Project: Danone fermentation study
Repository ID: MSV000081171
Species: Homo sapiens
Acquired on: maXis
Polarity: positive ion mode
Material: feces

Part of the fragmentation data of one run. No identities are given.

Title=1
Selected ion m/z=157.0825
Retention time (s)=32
mass/charge;int (%)
89.9349;5
97.0267;15
105.0039;8
114.9713;5
115.0725;5
115.9647;8
129.0281;5
131.9727;4
133.9800;9
138.0246;9
138.0485;4
139.1041;5
139.8644;9
145.0638;7
145.9891;5
150.9904;5
157.0825;100
END

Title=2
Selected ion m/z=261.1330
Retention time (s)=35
mass/charge;int (%)
86.0942;75
91.0397;64
97.0609;83
121.0749;56
132.0329;97
155.0393;83
157.0822;67
157.9543;67
165.0493;97
183.1760;100
184.1333;72
189.0539;81
196.1435;44
200.0785;89
209.0697;67
214.9997;83
215.0905;53
218.9986;72
223.0467;44
228.0263;44
237.0580;75
238.0620;47
242.0937;81
243.1347;89
244.1347;72
247.0034;58
END

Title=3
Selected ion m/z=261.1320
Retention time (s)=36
mass/charge;int (%)
94.0609;27
131.0679;29
134.0973;39
139.0366;45
141.0861;43
143.1044;28
157.0732;40
167.0112;36
169.0096;28
180.0381;36
180.0717;43
197.1272;43
205.0628;32
212.0727;35
215.0704;47
219.0089;21
219.0559;35
219.0998;25
221.0210;28
225.0594;29
225.9886;27
238.9339;32
242.1654;52
243.1310;100
253.0655;43
254.0452;24
END

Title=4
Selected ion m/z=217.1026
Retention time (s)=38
mass/charge;int (%)
96.0523;2
105.0310;9
127.0355;2
129.0569;4
139.0145;2
141.0555;3
145.0038;5
156.9373;2
161.0522;2
167.0248;4
171.0634;3
177.0462;2
178.9982;2
181.0844;5
190.9593;2
194.8253;2
195.0450;9
196.9981;5
199.0628;4
201.0546;3
204.0510;5
207.0200;2
207.0529;2
207.9966;3
209.0630;4
215.0216;8
217.1043;100
END

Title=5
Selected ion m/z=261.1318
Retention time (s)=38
mass/charge;int (%)
86.0947;11
95.0863;6
157.0849;6
160.1140;8
167.0392;7
184.1135;6
186.9874;6
187.0552;7
198.1304;17
201.0404;7
203.0750;7
204.9428;11
205.1163;5
216.1252;9
219.0512;6
224.0050;5
243.1206;9
247.1459;6
261.1304;100
END

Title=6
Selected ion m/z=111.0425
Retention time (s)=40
mass/charge;int (%)
78.0003;6
84.0785;10
92.0082;6
93.0182;5
96.0076;14
99.0082;8
106.9643;6
109.0181;8
111.0432;100
END

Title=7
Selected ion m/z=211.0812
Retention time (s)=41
mass/charge;int (%)
89.0576;5
105.0327;54
123.0438;5
149.0587;100
151.0372;4
152.9495;4
157.0250;3
160.9832;6
162.0721;4
163.0192;4
164.0630;8
166.0883;4
168.9805;6
174.0876;3
185.1048;4
195.1092;4
199.0430;5
201.0365;3
205.9696;4
206.0795;4
208.0543;6
END

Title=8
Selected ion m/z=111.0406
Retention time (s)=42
mass/charge;int (%)
87.0016;17
97.0092;21
109.0170;5
111.0425;100
END

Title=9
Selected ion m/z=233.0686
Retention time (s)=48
mass/charge;int (%)
84.0151;48
105.0343;52
106.0378;46
134.0826;45
145.1035;48
153.0184;32
154.9329;50
155.0706;45
178.9953;50
180.0048;32
182.0528;52
185.0644;54
186.0882;38
186.9886;46
189.2218;100
191.0394;38
197.0177;79
201.9246;34
215.0224;30
215.0594;52
215.1288;39
227.1073;55
END

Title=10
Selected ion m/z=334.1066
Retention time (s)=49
mass/charge;int (%)
77.0231;1
89.0581;2
105.0111;1
105.0336;8
109.0652;1
136.9332;1
141.8556;2
149.0580;100
150.0618;15
157.8879;2
163.0363;1
167.0744;2
169.0485;1
171.0666;1
184.0048;1
185.1664;1
203.0171;1
203.1023;1
207.0458;1
215.0582;1
242.0539;2
247.0982;2
250.9553;2
267.0575;1
272.9848;2
275.0145;1
285.0071;1
291.1964;1
297.1278;1
306.2031;1
307.0485;1
315.1101;2
316.1188;2
317.0942;1
331.8712;2
332.1477;1
END

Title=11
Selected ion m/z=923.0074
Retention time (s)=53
mass/charge;int (%)
175.9889;3
227.9248;4
229.9219;6
232.9233;3
238.9564;3
245.9335;4
246.9233;7
247.9331;10
248.9170;4
250.9128;7
299.9253;4
319.9344;9
320.9154;3
321.9269;12
339.9414;4
341.9361;7
342.9190;4
431.9478;6
433.9458;6
451.9445;3
453.9465;13
454.9364;7
543.9619;6
545.9671;5
563.9693;5
565.9668;19
566.9529;5
655.9728;4
657.9764;5
675.9775;5
677.9759;44
678.9741;5
789.9877;53
790.9948;9
791.9830;3
923.0118;100
END

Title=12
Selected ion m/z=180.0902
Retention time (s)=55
mass/charge;int (%)
81.0698;7
107.0773;7
125.0900;8
133.1047;7
136.9183;6
138.9120;10
139.0195;10
144.0608;9
150.0611;13
153.0563;5
155.0353;7
156.0665;10
156.9771;9
157.9701;5
171.0843;91
180.0889;100
END

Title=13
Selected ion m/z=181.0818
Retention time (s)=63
mass/charge;int (%)
84.9574;6
113.9638;6
125.0474;6
140.9502;8
155.0059;6
155.0457;10
157.9787;9
159.9708;17
163.0744;8
165.0897;6
167.0269;4
181.0823;100
END

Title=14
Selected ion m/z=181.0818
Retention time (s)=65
mass/charge;int (%)
91.0547;5
97.9562;5
113.9671;9
123.0464;4
123.0707;6
129.9757;4
141.9565;10
147.0784;6
150.9741;7
152.9562;6
154.0494;5
159.9487;8
159.9702;10
162.0854;8
163.0878;5
166.0587;7
181.0840;100
END

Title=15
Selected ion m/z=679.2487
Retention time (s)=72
mass/charge;int (%)
197.0099;2
232.9800;2
236.9606;3
239.0733;1
278.8622;2
288.9657;2
301.0847;2
337.1040;54
338.1026;6
340.1055;3
343.8299;2
353.0823;1
363.9163;2
364.8362;1
365.1346;100
366.1367;19
367.1396;2
380.1082;1
399.3203;2
419.1017;1
420.9873;2
427.4749;3
430.1420;1
448.9413;1
488.7206;2
518.4778;1
529.9221;1
552.9986;2
567.4847;2
569.9767;2
583.5468;2
586.5441;1
616.5954;2
633.0715;2
637.5521;1
638.0537;2
END

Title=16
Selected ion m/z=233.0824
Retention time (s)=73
mass/charge;int (%)
105.0312;100
111.0274;36
119.0466;24
149.0112;28
154.9433;27
160.9556;19
160.9913;39
163.0250;24
164.0294;32
190.0859;32
194.0005;22
197.0123;26
209.0621;38
210.8968;22
215.0175;27
END

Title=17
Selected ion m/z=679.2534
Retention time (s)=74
mass/charge;int (%)
106.0585;2
149.0637;2
188.9990;3
218.1215;3
233.0300;2
247.1306;2
248.9465;2
271.9275;2
293.0763;3
326.9895;3
328.9058;2
334.1483;2
337.1024;45
338.1068;2
339.0425;2
339.1065;3
362.1322;2
365.0805;2
365.1318;100
366.0527;2
366.1327;12
367.1393;2
368.1531;2
368.6774;2
392.1258;2
403.0968;2
480.9047;2
509.0359;2
517.0992;3
522.9844;3
526.9094;2
555.0563;2
575.8877;2
579.9285;2
604.0697;2
653.9410;2
END

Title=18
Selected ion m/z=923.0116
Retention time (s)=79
mass/charge;int (%)
229.9211;5
245.9367;8
247.9299;14
248.9166;5
250.9114;8
254.9716;3
256.9649;6
299.9265;3
319.9326;6
321.9301;22
339.9372;3
451.9528;6
453.9463;8
454.9320;7
523.9590;3
543.9600;4
545.9592;8
565.9662;19
566.9343;6
657.9686;7
677.9774;42
678.9690;10
789.9926;56
790.9960;9
808.0003;3
923.0134;100
END

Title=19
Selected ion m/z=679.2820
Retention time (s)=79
mass/charge;int (%)
85.0278;2
163.0730;2
182.0427;2
195.0367;2
291.0729;2
307.8792;2
319.9847;2
335.9888;2
337.0641;4
337.1023;47
338.1022;10
339.1000;2
340.9899;2
348.0850;3
365.0618;2
365.0895;4
365.1362;100
366.1398;19
367.1438;5
368.1417;3
369.1213;2
375.9261;2
395.1183;2
400.0833;2
444.1025;2
446.9880;2
448.9330;2
451.8526;2
461.0660;2
474.0754;2
494.1647;2
499.0742;2
534.7979;2
537.8932;2
637.5546;2
675.8393;2
END

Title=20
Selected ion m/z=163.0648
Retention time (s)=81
mass/charge;int (%)
97.0667;15
100.9928;8
105.0324;100
106.0314;22
116.9521;10
126.9928;15
130.0475;29
134.0402;10
139.9814;9
142.0630;14
145.0138;8
148.0419;18
149.0112;12
END

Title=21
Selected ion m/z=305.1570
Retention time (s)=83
mass/charge;int (%)
85.0632;6
107.0705;11
113.0626;10
124.9676;6
126.0740;8
131.0722;11
135.1080;12
142.0649;7
149.0091;7
160.9775;7
163.0757;8
178.0057;7
179.9960;8
180.0209;8
182.9536;6
189.0009;12
202.1224;7
207.0814;7
211.0042;7
215.0589;6
231.0512;7
245.0320;7
245.0701;10
257.0034;8
260.1135;12
264.9769;9
265.0135;6
272.9303;8
277.0353;6
283.0360;16
286.1783;11
302.9552;8
303.1479;14
305.1577;100
END

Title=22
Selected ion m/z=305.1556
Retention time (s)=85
mass/charge;int (%)
123.0457;5
134.0921;5
139.0365;4
143.0527;5
149.0149;4
160.9850;6
164.0664;7
173.8637;7
201.0940;7
205.0798;10
216.7909;4
219.0603;4
245.0739;5
258.0808;8
259.0065;6
260.0833;5
262.0857;6
269.1052;5
270.1215;8
280.9190;6
283.2456;9
283.9925;5
286.0656;5
302.9999;4
303.1097;5
303.1324;4
305.1558;100
END

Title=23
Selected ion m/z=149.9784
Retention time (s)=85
mass/charge;int (%)
77.0379;18
81.0667;7
105.0001;8
105.0322;97
106.0408;14
115.0076;7
119.0500;8
122.0065;7
130.9948;13
134.9558;7
139.0469;9
146.0202;7
149.9769;100
END

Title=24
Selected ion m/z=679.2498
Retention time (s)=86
mass/charge;int (%)
163.0754;2
183.9418;2
187.0314;2
209.1030;2
257.0076;2
257.3019;2
311.0471;2
334.8143;2
337.1041;50
337.9568;2
338.0711;2
338.1049;13
339.1008;3
361.0777;3
365.0133;3
365.1359;100
365.3073;2
366.1378;12
367.1442;3
374.8424;2
380.9972;3
401.0650;2
425.0107;3
428.0198;5
454.7813;2
482.5736;2
502.8964;2
505.1330;2
511.5695;2
511.9626;2
533.0446;2
635.0095;2
636.8926;2
644.4172;2
653.2854;3
661.2708;3
END

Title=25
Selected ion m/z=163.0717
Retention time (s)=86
mass/charge;int (%)
77.0344;6
91.0480;6
97.9941;7
105.0323;33
109.0644;5
117.0851;8
139.0518;12
153.0371;10
161.0198;7
163.0743;100
END

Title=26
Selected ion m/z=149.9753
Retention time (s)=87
mass/charge;int (%)
84.9557;10
93.0684;13
95.9919;15
101.0791;10
105.0332;100
106.0186;8
106.0352;10
126.0342;10
128.0183;10
132.0021;36
135.0479;14
149.9772;63
END

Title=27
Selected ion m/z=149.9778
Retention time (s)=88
mass/charge;int (%)
77.0339;9
88.0065;7
104.0073;6
105.0317;100
110.0077;6
122.0297;11
123.0802;6
132.0068;14
138.0168;14
146.0249;6
149.9770;86
END

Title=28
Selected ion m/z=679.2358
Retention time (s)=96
mass/charge;int (%)
149.0592;1
165.0888;1
243.1078;2
265.9697;2
313.0573;2
329.9179;1
337.1038;51
338.0694;4
338.1086;11
339.1119;3
365.1344;100
365.2013;2
366.1339;13
367.1277;2
378.2694;2
381.0592;2
407.0525;1
444.9121;1
445.1090;2
446.8250;1
455.5142;1
462.9171;2
470.9676;1
481.4962;2
490.4958;1
502.3641;2
523.7008;3
528.6129;2
531.6314;2
532.0220;2
535.9941;2
552.5753;1
555.0969;2
583.6270;2
600.6377;1
605.8651;2
END

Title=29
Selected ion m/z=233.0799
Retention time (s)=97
mass/charge;int (%)
104.9876;3
105.0324;13
117.0027;5
156.1370;5
156.9725;5
160.9885;5
161.0802;3
164.0858;7
167.9431;6
179.0055;8
197.0198;4
204.0376;4
205.0327;6
206.0416;5
209.0641;5
215.0180;5
218.0661;12
221.0614;7
233.0778;100
END

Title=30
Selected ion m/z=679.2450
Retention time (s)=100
mass/charge;int (%)
139.0375;1
143.1001;1
197.9373;2
229.0725;2
244.9893;2
245.9832;1
248.9765;2
250.9368;1
255.0186;1
273.0752;2
273.9524;1
325.9828;2
337.1039;58
338.0729;3
338.1101;11
339.1158;2
344.0526;2
345.1321;2
365.0685;2
365.1375;100
366.0959;2
366.1436;15
367.0107;1
367.1394;2
368.9099;2
454.0539;1
467.8043;1
483.2285;1
488.0417;1
505.2145;2
527.1519;2
528.4414;2
637.3577;2
638.3381;1
660.4740;1
674.8534;1
END

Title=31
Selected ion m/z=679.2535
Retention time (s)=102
mass/charge;int (%)
139.0333;2
149.0570;2
197.0188;2
223.0466;2
224.0321;2
224.0532;2
228.9787;2
254.1154;2
278.2123;2
285.0992;2
310.0677;2
316.0652;1
318.9458;1
337.1049;50
338.1048;11
343.0113;2
365.0775;3
365.1356;100
366.1379;15
366.3466;2
367.0160;1
367.1317;2
371.8675;2
373.0764;2
387.0533;2
387.2328;2
408.0542;2
418.9654;1
486.5139;2
499.1787;2
541.1647;2
592.1180;2
600.9117;2
635.3293;3
637.5519;2
676.0967;2
END

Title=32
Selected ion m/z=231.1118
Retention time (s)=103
mass/charge;int (%)
105.0296;34
127.0394;19
130.0607;18
144.0808;44
146.0601;20
150.0665;24
158.0936;46
158.9958;15
164.1098;19
167.0783;19
170.1000;14
174.0552;20
178.9997;24
186.9980;18
188.0701;44
189.0767;27
194.1594;18
197.0138;24
198.1201;20
201.0088;18
207.0611;24
214.0835;41
214.9999;18
223.0524;18
229.0412;20
231.1102;100
END

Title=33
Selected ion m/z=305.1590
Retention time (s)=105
mass/charge;int (%)
84.0796;4
96.8797;6
105.0320;7
120.0474;6
121.0630;6
137.0607;23
138.0207;5
145.0491;6
150.9899;8
155.9957;4
163.0739;5
172.9521;5
177.9392;5
178.9975;6
181.0476;6
198.1245;4
221.0390;4
238.0062;4
238.9929;5
258.0799;4
259.0394;8
261.1135;6
274.0730;4
275.2820;7
276.0854;4
280.7859;7
282.9641;5
285.0259;4
299.0300;7
303.0831;6
303.1357;6
305.1549;100
END

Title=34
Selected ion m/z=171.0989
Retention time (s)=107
mass/charge;int (%)
84.9292;8
86.9448;6
95.0486;11
105.0337;5
107.0803;10
111.9739;6
112.0446;6
113.0600;9
113.9592;8
115.0371;8
127.0909;6
132.0041;8
142.0594;18
148.0131;8
148.0338;9
150.0203;17
152.0420;6
153.0894;6
167.9466;5
171.0968;100
END

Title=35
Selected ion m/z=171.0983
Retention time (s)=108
mass/charge;int (%)
99.9533;8
107.0881;5
110.0380;12
125.0551;6
125.9832;10
126.0332;5
130.0037;7
142.0531;8
143.1023;6
148.0137;5
150.0146;14
150.0638;8
171.0962;100
END

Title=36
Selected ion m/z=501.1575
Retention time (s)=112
mass/charge;int (%)
95.0485;5
109.0649;5
111.0461;5
140.0670;6
197.0100;6
227.0259;4
227.0670;5
234.1504;4
239.1178;5
240.0696;4
252.9150;4
254.1008;5
260.0351;5
272.0670;5
278.9244;6
285.1668;12
288.9310;6
302.9988;5
316.9334;5
324.1797;5
325.0740;5
327.0509;5
330.8402;6
334.0967;4
338.8536;5
346.1001;5
360.0910;5
361.1000;7
387.1105;4
388.0363;8
418.0315;4
452.2057;4
471.1098;5
491.7428;4
497.2594;5
501.1574;100
END

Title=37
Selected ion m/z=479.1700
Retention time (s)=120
mass/charge;int (%)
97.0316;14
115.0368;13
148.8796;9
149.0573;13
152.0433;13
167.0362;10
167.0684;37
170.0539;12
179.0342;9
184.0711;18
185.0336;9
185.0824;86
194.0545;20
195.0672;21
197.0795;52
198.0821;11
209.0811;100
210.0729;11
217.0832;9
221.0869;11
227.0936;38
237.0039;8
251.0923;38
251.1240;19
255.0549;8
263.0912;13
278.0781;10
281.1020;28
299.1118;10
299.1613;9
314.1943;9
318.1374;11
341.1271;9
350.0981;9
385.1978;9
476.1823;12
END

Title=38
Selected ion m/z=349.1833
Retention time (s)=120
mass/charge;int (%)
105.0283;2
123.0762;1
124.9853;2
125.0558;2
139.0380;2
151.0386;2
153.0529;11
153.1260;2
154.0628;7
163.0442;1
170.0552;5
183.0762;1
185.0798;39
186.0830;7
195.1185;2
208.0356;1
236.1618;2
245.1188;2
247.0878;2
250.9389;2
257.0759;2
272.0145;2
277.0742;2
282.0770;1
287.0965;2
303.0332;2
311.1050;2
326.9019;2
328.1075;2
333.2946;2
336.1048;2
339.6671;2
347.0284;1
347.1669;2
347.2069;2
349.1823;100
END

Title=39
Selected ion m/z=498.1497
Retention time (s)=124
mass/charge;int (%)
87.0420;4
115.0360;4
123.0424;3
133.0469;7
133.0693;3
139.0409;3
153.0543;8
154.0587;3
170.0588;8
182.0556;4
185.0802;100
186.0840;21
194.0529;6
197.0813;8
198.0957;3
209.0826;11
219.0178;3
223.0557;4
227.0890;13
249.2590;3
251.1269;6
259.0631;3
269.0566;3
281.0983;16
299.0215;3
299.1048;8
317.1223;12
318.1330;6
325.0561;6
338.1014;3
347.1358;12
369.1160;3
403.0986;4
453.1287;6
471.0983;3
498.1532;45
END

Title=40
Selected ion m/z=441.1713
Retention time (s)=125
mass/charge;int (%)
105.0320;5
115.0498;7
121.0267;5
136.0481;5
150.9829;5
183.0075;5
185.0475;6
193.0591;11
197.0103;7
203.0860;9
204.0725;5
209.0914;5
215.1135;5
223.0870;6
229.0681;6
233.0759;10
239.0841;5
240.1105;5
242.9981;5
259.0692;5
260.9689;5
261.1104;6
274.0958;6
285.1422;6
293.9008;6
302.0998;5
312.0843;5
314.0979;6
331.0155;5
345.0844;5
355.1333;5
368.1371;6
394.1209;5
406.1679;5
423.1407;5
441.1725;100
END
